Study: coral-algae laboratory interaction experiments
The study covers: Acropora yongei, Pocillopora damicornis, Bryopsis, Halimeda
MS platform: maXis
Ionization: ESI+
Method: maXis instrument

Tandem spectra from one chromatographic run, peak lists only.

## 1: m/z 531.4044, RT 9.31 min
#Peak m/z, abundance
136.938, 488
140.146, 466
147.074, 545
178.114, 624
218.942, 522
234.160, 420
258.900, 511
263.156, 409
274.243, 420
309.892, 386
353.941, 477
382.857, 488
395.177, 477
471.097, 613
482.401, 420
499.351, 954
529.352, 999
529.395, 829

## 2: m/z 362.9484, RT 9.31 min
#Peak m/z, abundance
122.986, 220
128.154, 220
135.078, 235
158.962, 474
159.113, 225
159.975, 258
165.123, 239
179.144, 567
187.158, 206
212.124, 267
226.944, 272
226.969, 300
227.956, 239
278.904, 225
300.887, 230
331.272, 225
332.250, 263
361.242, 999

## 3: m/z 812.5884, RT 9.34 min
#Peak m/z, abundance
184.075, 806
185.072, 202
384.839, 215
394.367, 211
437.183, 211
442.369, 211
483.213, 206
523.599, 206
629.475, 582
630.501, 284
632.748, 293
652.702, 266
748.582, 229
750.547, 238
753.472, 999
753.526, 440
754.455, 380
755.465, 206

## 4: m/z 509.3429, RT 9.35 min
#Peak m/z, abundance
172.113, 814
172.949, 722
217.122, 685
256.258, 685
256.895, 851
302.879, 999
324.873, 907
327.257, 925
335.217, 611
348.249, 833
361.862, 722
372.156, 703
440.339, 666
443.926, 833
461.177, 703
484.573, 796
493.564, 777
507.297, 685

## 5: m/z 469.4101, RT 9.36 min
#Peak m/z, abundance
116.052, 655
129.988, 913
135.000, 999
153.986, 568
172.120, 775
173.122, 603
262.940, 672
313.324, 689
353.148, 585
399.226, 655
404.795, 637
412.350, 723
442.080, 844
455.422, 637
466.529, 999
467.169, 534
467.539, 655
467.797, 672

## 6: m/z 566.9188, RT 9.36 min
#Peak m/z, abundance
109.100, 219
158.963, 322
188.984, 163
226.952, 999
285.356, 183
287.142, 183
293.238, 267
294.922, 179
369.905, 167
390.843, 255
392.860, 183
395.347, 235
402.848, 163
406.300, 207
483.252, 207
503.396, 159
532.858, 207
564.291, 175

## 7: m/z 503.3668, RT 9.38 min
#Peak m/z, abundance
95.096, 687
149.145, 937
158.973, 734
176.983, 640
233.106, 843
286.086, 656
306.176, 703
323.889, 656
332.330, 765
336.985, 718
339.677, 671
357.267, 734
368.855, 656
374.828, 999
462.370, 640
471.304, 718
473.344, 656
486.329, 749

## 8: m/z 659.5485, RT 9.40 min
#Peak m/z, abundance
149.131, 161
158.965, 187
161.134, 161
193.159, 180
262.251, 470
263.157, 151
263.259, 425
385.281, 168
463.255, 168
471.087, 164
480.829, 151
500.487, 915
501.493, 532
518.494, 999
519.502, 702
520.516, 309
598.453, 174
603.460, 412

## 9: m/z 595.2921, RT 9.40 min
#Peak m/z, abundance
111.112, 588
195.004, 588
207.998, 779
221.072, 646
259.224, 646
262.245, 558
263.253, 705
328.197, 573
391.223, 720
413.801, 558
453.355, 705
460.828, 779
474.772, 558
549.250, 999
549.393, 603
554.428, 691
577.240, 588
577.279, 764

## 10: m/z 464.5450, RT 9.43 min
#Peak m/z, abundance
97.100, 836
187.122, 693
191.226, 999
192.060, 693
214.249, 693
239.169, 816
281.073, 836
296.341, 754
329.234, 897
331.235, 958
378.245, 775
386.311, 714
394.205, 775
396.177, 836
429.262, 836
437.182, 754
462.313, 734
462.450, 836

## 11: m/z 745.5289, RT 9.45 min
#Peak m/z, abundance
158.965, 205
268.961, 214
270.999, 219
283.040, 200
312.251, 185
314.878, 200
376.283, 238
404.352, 195
443.222, 200
452.512, 262
492.268, 228
493.290, 209
540.467, 195
602.760, 200
615.468, 195
698.080, 205
709.381, 999
743.509, 209

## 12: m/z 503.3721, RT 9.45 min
#Peak m/z, abundance
107.965, 656
122.979, 656
160.984, 760
209.964, 626
231.003, 626
300.869, 671
300.897, 776
306.868, 656
323.852, 656
330.892, 850
362.849, 626
370.333, 656
392.865, 656
398.853, 626
402.821, 701
435.301, 776
471.302, 626
501.328, 999

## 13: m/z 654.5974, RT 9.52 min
#Peak m/z, abundance
109.109, 263
111.080, 257
137.136, 305
179.184, 311
226.952, 299
235.080, 287
262.252, 873
334.302, 269
340.245, 263
376.897, 401
422.844, 263
500.478, 694
518.292, 263
518.500, 861
519.252, 281
522.778, 269
530.490, 652
652.540, 999

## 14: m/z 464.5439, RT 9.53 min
#Peak m/z, abundance
165.076, 758
240.259, 869
240.926, 722
241.923, 666
244.896, 666
303.881, 999
312.892, 592
313.891, 685
335.257, 685
357.120, 703
365.187, 647
389.773, 832
392.404, 629
410.226, 610
415.303, 795
417.246, 610
440.039, 888
461.476, 906

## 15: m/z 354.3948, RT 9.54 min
#Peak m/z, abundance
55.050, 546
56.938, 359
97.108, 384
102.090, 512
130.122, 512
200.790, 179
209.089, 316
212.156, 256
219.093, 384
222.901, 538
266.281, 282
284.295, 999
285.296, 171
285.336, 230
296.311, 410
312.340, 248
320.883, 282

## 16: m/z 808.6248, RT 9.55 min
#Peak m/z, abundance
56.086, 163
169.073, 163
173.114, 163
184.074, 999
185.078, 326
226.953, 253
365.145, 319
452.516, 381
453.501, 170
453.541, 215
469.911, 163
534.118, 170
583.083, 170
648.296, 298
676.815, 180
753.503, 170
754.446, 194
806.525, 173

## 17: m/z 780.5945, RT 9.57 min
#Peak m/z, abundance
51.042, 85
184.075, 999
185.081, 149
226.961, 135
319.236, 85
331.233, 89
335.229, 75
452.506, 94
516.931, 73
522.569, 75
522.605, 75
570.359, 78
596.845, 76
640.741, 82
776.594, 110
777.628, 108
778.588, 73
779.000, 80

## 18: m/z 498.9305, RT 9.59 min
#Peak m/z, abundance
90.978, 256
158.965, 999
159.969, 250
161.090, 244
187.114, 343
189.047, 256
226.951, 768
228.968, 337
295.073, 250
322.864, 462
362.876, 250
368.867, 262
402.203, 275
413.325, 256
420.826, 362
496.474, 256
497.299, 350
497.403, 599

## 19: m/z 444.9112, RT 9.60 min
#Peak m/z, abundance
95.082, 523
139.076, 928
149.136, 535
165.092, 488
193.087, 606
217.128, 606
226.959, 511
240.919, 606
288.913, 571
309.986, 701
341.177, 511
341.207, 678
357.052, 547
382.825, 571
442.304, 535
442.343, 535
443.335, 892
443.385, 999

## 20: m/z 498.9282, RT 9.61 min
#Peak m/z, abundance
149.826, 73
158.966, 293
179.097, 78
226.954, 220
300.887, 107
317.366, 56
322.873, 93
340.868, 56
356.928, 57
399.269, 78
401.812, 59
460.365, 65
479.339, 76
491.931, 56
493.488, 65
495.572, 87
496.578, 65
497.394, 999

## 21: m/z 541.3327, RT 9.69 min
#Peak m/z, abundance
135.007, 380
158.970, 999
228.959, 460
230.921, 410
268.237, 400
270.976, 519
281.036, 410
310.928, 390
331.115, 400
347.358, 390
360.822, 460
365.744, 410
375.142, 390
497.267, 470
498.287, 440
499.283, 799
511.339, 779
539.298, 420

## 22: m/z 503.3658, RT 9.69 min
#Peak m/z, abundance
108.980, 424
122.983, 285
125.131, 344
130.160, 331
230.918, 258
276.128, 265
279.887, 291
295.260, 251
300.889, 562
301.231, 271
301.880, 271
322.878, 999
323.865, 463
371.158, 311
371.194, 351
420.838, 278
458.255, 357
501.360, 251

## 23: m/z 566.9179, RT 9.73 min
#Peak m/z, abundance
90.979, 102
122.096, 115
158.963, 336
226.948, 999
227.960, 94
228.944, 88
268.312, 119
282.327, 206
312.192, 96
319.079, 88
322.871, 108
371.179, 88
371.206, 83
390.865, 123
430.841, 90
479.523, 96
532.868, 92
564.610, 88

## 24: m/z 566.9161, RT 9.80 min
#Peak m/z, abundance
124.077, 263
158.962, 810
201.088, 224
207.069, 323
226.948, 999
227.965, 278
282.304, 224
296.954, 278
298.068, 229
321.862, 219
322.860, 507
372.252, 278
390.849, 204
505.351, 209
542.215, 199
548.422, 219
549.628, 219
564.395, 597

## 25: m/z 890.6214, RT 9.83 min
#Peak m/z, abundance
305.908, 231
321.770, 236
435.293, 245
466.513, 351
479.331, 208
522.617, 287
523.593, 338
524.602, 296
585.547, 264
727.770, 250
763.509, 620
764.495, 273
804.711, 217
819.590, 217
820.916, 213
822.594, 999
823.587, 310
824.593, 684

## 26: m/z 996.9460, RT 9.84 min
#Peak m/z, abundance
158.970, 52
297.825, 53
323.216, 50
466.533, 999
467.544, 568
468.549, 146
469.514, 55
470.536, 59
531.373, 64
558.446, 52
641.475, 56
763.517, 65
806.263, 60
820.461, 55
858.548, 60
861.118, 59
864.137, 51
913.603, 55

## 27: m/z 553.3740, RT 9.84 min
#Peak m/z, abundance
123.076, 121
174.125, 110
239.979, 116
347.185, 118
382.810, 118
421.815, 123
441.223, 216
442.237, 154
484.363, 131
497.283, 999
498.279, 257
498.355, 113
550.357, 118
550.614, 339
551.613, 203
551.632, 154
551.643, 159
553.381, 113

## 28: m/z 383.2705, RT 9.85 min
#Peak m/z, abundance
103.958, 356
132.968, 356
147.025, 316
151.016, 228
217.100, 372
228.094, 248
231.114, 507
233.113, 256
242.087, 228
244.118, 352
259.146, 284
315.212, 999
316.210, 260
317.208, 536
318.225, 236
342.222, 727
343.217, 464
344.218, 611

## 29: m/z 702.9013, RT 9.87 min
#Peak m/z, abundance
158.967, 176
158.988, 106
173.072, 119
185.998, 106
226.951, 999
228.959, 114
242.923, 106
279.170, 104
341.209, 124
362.921, 351
396.313, 101
462.826, 109
466.535, 307
466.877, 109
467.523, 129
521.746, 109
643.477, 168
699.999, 121

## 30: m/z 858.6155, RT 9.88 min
#Peak m/z, abundance
226.951, 270
281.143, 258
466.533, 999
467.542, 853
496.780, 225
503.811, 270
560.789, 219
603.453, 236
619.777, 264
624.488, 253
641.736, 230
655.799, 230
690.704, 292
695.745, 225
731.477, 258
788.567, 292
788.653, 298
790.562, 623
